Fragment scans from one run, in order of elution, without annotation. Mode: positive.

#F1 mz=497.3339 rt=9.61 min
226.9580 / 100, 143.8420 / 70, 365.2010 / 62, 132.9935 / 60, 460.2894 / 60, 294.9400 / 59, 246.9163 / 55, 371.1623 / 55, 411.9974 / 55, 226.7489 / 53, 475.4077 / 52, 495.2702 / 51, 158.9667 / 49, 354.9927 / 47, 495.6721 / 47, 484.6909 / 45, 495.3719 / 45, 362.0927 / 44, 199.0537 / 41, 376.9129 / 40, 495.2600 / 40, 362.9187 / 34, 443.9926 / 33, 490.9070 / 32, 228.1176 / 30, 261.0357 / 29, 375.1453 / 29

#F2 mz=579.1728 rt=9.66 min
164.9206 / 100, 210.9286 / 35, 577.3619 / 20, 511.2795 / 16, 577.1515 / 16, 465.4404 / 14, 315.9708 / 14, 142.9410 / 13, 242.9139 / 13, 542.0566 / 13, 445.9702 / 13, 576.8885 / 12, 491.1759 / 12, 550.7609 / 12, 270.9786 / 12, 286.9150 / 12, 492.1202 / 12, 516.0925 / 12, 576.4158 / 11, 370.3536 / 11, 575.5031 / 11, 162.2024 / 11, 111.8597 / 10, 309.9868 / 10, 373.9011 / 10, 563.3073 / 10, 576.2625 / 10, 440.1343 / 10

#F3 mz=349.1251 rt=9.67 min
347.1493 / 100, 223.8987 / 59, 146.8363 / 58, 142.1665 / 46, 218.1752 / 37, 190.1092 / 34, 182.1512 / 11

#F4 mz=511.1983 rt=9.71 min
142.9416 / 100, 144.9371 / 8, 508.3143 / 7, 508.9330 / 6, 509.3225 / 6, 486.3621 / 6, 142.9149 / 6, 135.0068 / 5, 142.8874 / 5, 365.1134 / 5, 143.9413 / 5, 508.2283 / 5, 119.0853 / 5, 509.4404 / 5, 215.1413 / 4, 508.3635 / 4, 471.7909 / 4, 251.2540 / 4, 509.2560 / 4, 159.1122 / 4, 95.1176 / 4, 493.3881 / 4, 509.2114 / 4, 160.9461 / 4, 321.9957 / 4, 455.9824 / 4, 509.5662 / 4, 244.1158 / 4

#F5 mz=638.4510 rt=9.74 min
313.3140 / 100, 621.5378 / 100, 622.5319 / 94, 232.9071 / 91, 596.2543 / 82, 636.7433 / 77, 638.4587 / 77, 572.8998 / 71, 226.9543 / 67, 569.3088 / 65, 484.8102 / 63, 312.2674 / 62, 169.9011 / 59, 611.9637 / 57, 431.9146 / 56, 585.4681 / 56, 170.0932 / 55, 444.9246 / 55, 271.1453 / 54, 273.1711 / 54, 433.0197 / 54, 452.3566 / 52, 570.6773 / 52, 574.9214 / 51, 291.2162 / 50, 625.5085 / 50, 618.7621 / 49, 635.4127 / 49

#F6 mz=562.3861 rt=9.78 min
559.4132 / 100, 270.9874 / 96, 355.9505 / 90, 135.0039 / 86, 142.1240 / 80, 200.0548 / 80, 559.4697 / 80, 275.1617 / 76, 412.3131 / 75, 537.6227 / 75, 312.3660 / 69, 315.0062 / 69, 560.5011 / 69, 371.1666 / 67, 560.1290 / 65, 90.9790 / 61, 131.0249 / 61, 491.2384 / 61, 361.0032 / 57, 419.1386 / 57, 559.1355 / 57, 544.1307 / 55, 560.3362 / 53, 559.3768 / 51, 247.7806 / 49, 426.9120 / 49, 557.5507 / 47, 560.3792 / 47

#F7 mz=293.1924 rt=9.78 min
160.1365 / 100, 158.9711 / 45, 161.1382 / 25, 219.0329 / 22, 158.1124 / 21, 162.1469 / 21, 226.9620 / 17, 273.2190 / 16, 113.0883 / 15, 206.0929 / 14, 175.9281 / 14, 273.0495 / 13, 165.0923 / 7

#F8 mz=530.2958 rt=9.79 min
528.4512 / 100, 439.7510 / 86, 444.9625 / 74, 527.2760 / 74, 322.8397 / 71, 159.9747 / 69, 417.2339 / 69, 349.2493 / 66, 135.0045 / 64, 256.3210 / 61, 527.4305 / 61, 528.3505 / 61, 369.3437 / 56, 528.2535 / 56, 483.9388 / 52, 136.0081 / 51, 476.9806 / 49, 527.3216 / 49, 270.9914 / 46, 361.1280 / 45, 379.3361 / 43, 224.9814 / 41, 394.0274 / 41, 522.5338 / 37, 395.9379 / 35, 526.4172 / 35, 527.0338 / 34, 226.9560 / 33

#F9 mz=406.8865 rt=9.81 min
135.0061 / 100, 270.9789 / 63, 184.8962 / 38, 367.3268 / 35, 400.2942 / 35, 235.9820 / 33, 325.1144 / 30, 360.3296 / 30, 133.0786 / 29, 202.9875 / 29, 270.7522 / 26, 405.1229 / 25, 269.1826 / 24, 405.1815 / 23, 146.8824 / 21, 405.2677 / 21, 272.1721 / 19, 271.7454 / 16, 188.1497 / 4

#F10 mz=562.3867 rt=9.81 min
560.4072 / 100, 430.9073 / 92, 157.9922 / 64, 133.0005 / 60, 530.8971 / 56, 529.8154 / 55, 268.9900 / 54, 560.3087 / 53, 135.0050 / 52, 498.9239 / 52, 560.3434 / 48, 187.1437 / 47, 111.0468 / 45, 559.4602 / 45, 362.9192 / 44, 489.2773 / 43, 525.3536 / 43, 559.2531 / 43, 423.9522 / 41, 468.9557 / 40, 498.8771 / 40, 539.3130 / 39, 298.3373 / 38, 338.1618 / 38, 450.9017 / 37, 513.3705 / 37, 437.2462 / 36, 317.0051 / 34

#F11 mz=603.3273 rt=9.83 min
547.3476 / 100, 292.9167 / 97, 601.3211 / 95, 466.9058 / 88, 158.9667 / 83, 508.8750 / 82, 463.2749 / 80, 600.3391 / 80, 567.2874 / 73, 467.9086 / 72, 135.0002 / 70, 494.4014 / 68, 601.5164 / 68, 601.4424 / 67, 247.0102 / 65, 398.9252 / 65, 599.3559 / 65, 600.9551 / 65, 571.4094 / 63, 601.7116 / 63, 265.9723 / 62, 309.9713 / 62, 317.1856 / 62, 448.9383 / 60, 562.4790 / 60, 464.9084 / 58, 584.0047 / 58, 597.9534 / 58

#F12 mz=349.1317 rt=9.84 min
235.0166 / 100, 128.9576 / 81, 347.1326 / 81, 163.1519 / 75, 300.9416 / 71, 347.1821 / 71, 195.2366 / 67, 347.2137 / 63

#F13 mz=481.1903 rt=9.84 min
257.1021 / 100, 478.2267 / 98, 207.9885 / 76, 478.3285 / 74, 368.0135 / 72, 479.2953 / 69, 314.7163 / 65, 445.8021 / 65, 463.3991 / 65, 479.2430 / 65, 432.8684 / 61, 461.4261 / 61, 226.9558 / 54, 441.3798 / 54, 292.8997 / 50, 443.2676 / 43, 479.3651 / 41, 395.1617 / 35, 231.0851 / 28, 271.9880 / 20, 358.9713 / 9, 449.7737 / 9

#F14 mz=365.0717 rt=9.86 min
226.9527 / 100, 226.9874 / 69, 363.1609 / 69, 363.1991 / 69, 158.9685 / 66, 260.9487 / 64, 362.1985 / 59, 184.9093 / 57, 207.1628 / 57, 86.0769 / 50, 226.2425 / 49, 363.0626 / 42, 162.9992 / 41, 252.8718 / 41, 348.3193 / 41, 300.9551 / 39, 347.1873 / 39, 243.0379 / 38, 77.9402 / 35, 346.2794 / 27, 295.1449 / 14

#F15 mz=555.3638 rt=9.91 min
511.2855 / 100, 216.9261 / 83, 265.9565 / 79, 142.9440 / 78, 158.9644 / 78, 551.8843 / 78, 135.0027 / 73, 419.2120 / 73, 513.2490 / 71, 129.9949 / 70, 551.6265 / 70, 553.3686 / 70, 553.4299 / 67, 309.9998 / 64, 338.9566 / 62, 368.3615 / 62, 415.3539 / 62, 150.8747 / 59, 227.9707 / 56, 512.3296 / 56, 302.2179 / 54, 524.5194 / 54, 143.9402 / 52, 551.8182 / 52, 552.7770 / 51, 553.2284 / 51, 315.0134 / 49, 352.9037 / 49

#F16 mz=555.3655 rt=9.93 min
142.9396 / 100, 553.4415 / 83, 552.3443 / 71, 309.9888 / 70, 299.3417 / 67, 424.3699 / 66, 308.2917 / 61, 215.9713 / 60, 317.0225 / 57, 421.9094 / 57, 511.2753 / 57, 134.9886 / 54, 265.9788 / 54, 469.1536 / 53, 511.4373 / 53, 420.8880 / 51, 238.9106 / 50, 286.9557 / 50, 513.2753 / 49, 553.2255 / 49, 135.0048 / 46, 281.0025 / 46, 362.9150 / 46, 529.3111 / 44, 551.8127 / 43, 352.9053 / 40, 273.0854 / 37, 499.4903 / 36

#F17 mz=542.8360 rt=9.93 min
270.9793 / 100, 135.0031 / 47, 540.3345 / 31, 226.9452 / 22, 271.9716 / 22, 136.0103 / 22, 338.9708 / 22, 518.9906 / 19, 539.3356 / 19, 266.2288 / 18, 539.4188 / 17, 273.9840 / 16, 507.2913 / 16, 539.2617 / 16, 237.9394 / 14, 474.9306 / 12, 512.9327 / 12, 511.4913 / 10, 406.0564 / 8, 541.2952 / 7, 338.7986 / 6, 338.7619 / 5, 407.4211 / 3

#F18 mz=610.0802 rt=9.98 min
355.0705 / 100, 357.0662 / 100, 607.3859 / 76, 474.9394 / 62, 607.0697 / 55, 588.3853 / 53, 301.0799 / 51, 542.9255 / 51, 607.7025 / 51, 608.4092 / 47, 147.0730 / 47, 266.9988 / 46, 607.9380 / 46, 115.1506 / 45, 221.0891 / 45, 338.0190 / 45, 200.9622 / 44, 222.0861 / 43, 356.0816 / 43, 285.0138 / 41, 207.0310 / 40, 346.9766 / 39, 455.3500 / 39, 591.8760 / 38, 298.0280 / 37, 228.9783 / 36, 574.7974 / 36, 610.0745 / 36

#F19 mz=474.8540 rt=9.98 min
270.9823 / 100, 473.3466 / 34, 144.0762 / 19, 472.3235 / 17, 298.0383 / 15, 200.9622 / 14, 202.9846 / 13, 361.1128 / 13, 268.9605 / 13, 359.8922 / 13, 310.9920 / 13, 135.0049 / 12, 226.9460 / 12, 216.9348 / 12, 433.1895 / 11, 428.9417 / 11, 173.8829 / 11, 451.2772 / 10, 473.0937 / 10, 269.9897 / 9, 473.1933 / 9, 473.2567 / 9, 229.0446 / 9, 367.0369 / 8, 395.2173 / 8, 433.2558 / 8, 265.1519 / 7, 273.9941 / 6

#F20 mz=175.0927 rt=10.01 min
173.0810 / 100, 116.0715 / 15, 107.9706 / 8, 159.0773 / 7, 172.8479 / 7, 159.1175 / 6, 145.8855 / 4, 108.1176 / 3

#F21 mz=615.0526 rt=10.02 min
584.5248 / 100, 315.0733 / 95, 611.9933 / 95, 345.2734 / 93, 475.3732 / 88, 529.3116 / 85, 285.0005 / 81, 465.8921 / 81, 343.1281 / 78, 613.4368 / 78, 481.2323 / 75, 612.4662 / 73, 589.7911 / 71, 481.1974 / 70, 370.1052 / 66, 307.2375 / 64, 301.1456 / 63, 358.0747 / 63, 613.3460 / 63, 311.1255 / 61, 480.8788 / 61, 584.3756 / 61, 612.1784 / 61, 357.0962 / 59, 612.9785 / 59, 461.8156 / 58, 357.1977 / 42, 142.9699 / 41

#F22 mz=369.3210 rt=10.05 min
302.2098 / 100, 325.3335 / 94, 366.9907 / 88, 233.2411 / 82, 324.3249 / 80, 326.3280 / 78, 295.1826 / 76, 349.2822 / 68, 367.3416 / 46, 298.1032 / 40, 109.0029 / 28, 301.1520 / 16, 276.0533 / 10

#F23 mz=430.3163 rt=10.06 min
226.9520 / 100, 150.0492 / 43, 427.2857 / 40, 428.2489 / 32, 428.3230 / 30, 324.3393 / 29, 159.9719 / 29, 158.9641 / 28, 309.2812 / 27, 430.3107 / 27, 371.1622 / 25, 428.3519 / 25, 201.0353 / 24, 387.1199 / 24, 325.3329 / 22, 229.0894 / 19, 236.2569 / 16, 238.7474 / 11

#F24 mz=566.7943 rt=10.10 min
564.0554 / 100, 362.9209 / 93, 226.9525 / 55, 497.1039 / 42, 161.0844 / 41, 564.8497 / 41, 431.9069 / 39, 463.0873 / 39, 255.9964 / 38, 295.9395 / 38, 534.8902 / 36, 563.4599 / 33, 564.5175 / 33, 433.9319 / 32, 437.1884 / 31, 228.9575 / 30, 430.9051 / 29, 352.0186 / 28, 454.1028 / 27, 270.9785 / 26, 163.8648 / 24, 294.9409 / 23, 458.9421 / 22, 565.1951 / 20, 469.9178 / 18, 564.3815 / 18, 364.6809 / 16, 365.9020 / 14

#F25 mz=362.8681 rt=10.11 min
226.9577 / 100, 158.9677 / 46, 227.0552 / 33, 294.1790 / 33, 189.0793 / 26, 193.2011 / 24, 296.0937 / 24, 296.1930 / 22, 360.2100 / 21, 361.1436 / 21, 354.2477 / 3

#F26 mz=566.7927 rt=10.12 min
362.9251 / 100, 226.9575 / 62, 307.6950 / 50, 107.0155 / 44, 564.9208 / 40, 564.0555 / 40, 363.9322 / 39, 372.0610 / 39, 362.0178 / 38, 288.9861 / 35, 294.9355 / 34, 160.0328 / 33, 150.0179 / 31, 119.0661 / 31, 158.9621 / 31, 243.9393 / 31, 269.2515 / 31, 430.9170 / 31, 525.4364 / 31, 431.9023 / 30, 227.8506 / 26, 563.5262 / 25, 565.2709 / 25, 565.1337 / 23, 329.2332 / 23, 498.9076 / 23, 362.2753 / 22, 393.2026 / 22

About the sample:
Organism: Homo sapiens
MS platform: maXis
Preparation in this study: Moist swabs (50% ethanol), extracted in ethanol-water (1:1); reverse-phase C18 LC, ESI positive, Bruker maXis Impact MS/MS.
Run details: extract: ethanol-water (1:1); clinical group: healthy; method: electrospray ionization (positive), C18 reverse phase, maXis Impact; material: skin swab
Project: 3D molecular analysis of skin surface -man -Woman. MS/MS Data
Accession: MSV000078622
